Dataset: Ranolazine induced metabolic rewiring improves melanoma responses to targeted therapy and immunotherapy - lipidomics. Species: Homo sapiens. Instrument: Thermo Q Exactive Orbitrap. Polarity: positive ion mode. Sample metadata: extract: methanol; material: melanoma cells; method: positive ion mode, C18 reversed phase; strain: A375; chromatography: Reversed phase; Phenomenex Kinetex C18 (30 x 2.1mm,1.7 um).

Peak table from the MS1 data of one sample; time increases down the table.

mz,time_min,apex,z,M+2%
195.1383,3.55,1.6e5,-,-
283.1544,3.55,1.6e5,-,-
649.5182,3.55,1.5e5,-,-
341.1964,3.55,1.5e5,-,-
418.2796,3.55,1.4e5,-,-
929.7532,3.57,3.1e5,-,-
599.5038,3.57,3.0e5,-,-
236.2413,3.57,2.6e5,-,-
229.1951,3.57,2.5e5,-,-
153.0912,3.57,2.2e5,-,-
520.3482,3.57,1.6e5,-,-
195.1019,3.57,1.5e5,-,-
474.3061,3.57,1.5e5,-,-
165.0913,3.57,1.4e5,-,-
420.2955,3.57,1.3e5,-,-
472.3272,3.57,1.2e5,-,-
139.1119,3.57,1.2e5,-,-
269.1385,3.57,1.2e5,-,-
253.1436,3.57,1.1e5,-,-
175.1120,3.57,1.1e5,-,-
217.1072,3.57,1.1e5,-,-
390.2125,3.57,1.0e5,-,-
589.5194,3.59,3.5e5,-,-
183.1859,3.59,3.0e5,-,-
563.5034,3.59,2.8e5,-,-
1020.8926,3.59,2.7e5,-,-
149.1325,3.59,2.6e5,-,-
651.5339,3.59,2.6e5,-,-
135.1168,3.59,2.6e5,-,-
1041.8592,3.59,2.3e5,-,-
267.1594,3.59,2.3e5,-,-
196.1335,3.59,2.2e5,-,-
217.1951,3.59,2.0e5,-,-
432.2953,3.59,1.9e5,-,-
474.3426,3.59,1.8e5,-,-
504.3534,3.59,1.8e5,-,-
778.5901,3.59,1.7e5,-,-
490.3374,3.59,1.7e5,-,-
159.1168,3.59,1.7e5,-,-
145.1012,3.59,1.4e5,-,-
173.1325,3.59,1.4e5,-,-
348.2021,3.59,1.4e5,-,-
518.3326,3.59,1.3e5,-,-
277.2851,3.59,1.3e5,-,-
177.1277,3.59,1.3e5,-,-
460.3272,3.59,1.2e5,-,-
223.1332,3.59,1.2e5,-,-
490.3013,3.59,1.2e5,-,-
241.1437,3.59,1.2e5,-,-
313.1647,3.59,1.2e5,-,-
402.2485,3.59,1.1e5,-,-
432.2598,3.59,1.0e5,-,-
627.5346,3.61,3.6e5,-,-
225.2092,3.61,3.4e5,-,-
259.2420,3.61,3.4e5,-,-
211.1935,3.61,3.3e5,-,-
215.1794,3.61,3.1e5,-,-
1022.9081,3.61,2.8e5,-,-
273.2575,3.61,2.5e5,-,-
997.8960,3.61,2.5e5,-,-
359.2057,3.61,2.2e5,-,-
247.2420,3.61,2.1e5,-,-
1043.8750,3.61,2.0e5,1,-
376.2329,3.61,1.6e5,-,-
133.1012,3.61,1.5e5,-,-
462.3061,3.61,1.5e5,-,-
362.2177,3.61,1.4e5,-,-
402.2850,3.61,1.4e5,-,-
255.1594,3.61,1.3e5,-,-
131.1627,3.61,1.3e5,-,-
532.3485,3.61,1.3e5,-,-
502.3374,3.61,1.2e5,-,-
269.1751,3.61,1.2e5,-,-
476.3221,3.61,1.2e5,-,-
213.1906,3.61,1.1e5,-,-
225.1125,3.61,1.1e5,-,-
464.3223,3.61,1.0e5,-,-
181.0862,3.61,9.8e4,-,-
357.1914,3.61,9.2e4,-,-
257.2262,3.63,3.5e5,-,-
591.5352,3.63,3.1e5,-,-
653.5506,3.63,2.8e5,-,-
203.1795,3.63,2.7e5,-,-
233.2264,3.63,2.7e5,-,-
908.8087,3.63,2.7e5,-,-
1019.8803,3.63,2.6e5,-,-
1341.2176,3.63,2.5e5,-,-
189.1638,3.63,2.4e5,-,-
137.0963,3.63,2.4e5,-,-
198.1492,3.63,2.4e5,-,-
201.1637,3.63,2.2e5,-,-
219.2108,3.63,2.2e5,-,-
227.1280,3.63,2.1e5,-,-
565.5192,3.63,2.0e5,-,-
446.3112,3.63,1.7e5,-,-
383.3669,3.63,1.6e5,-,-
205.1951,3.63,1.5e5,-,-
193.1226,3.63,1.4e5,-,-
488.3221,3.63,1.4e5,-,-
245.2264,3.63,1.3e5,-,-
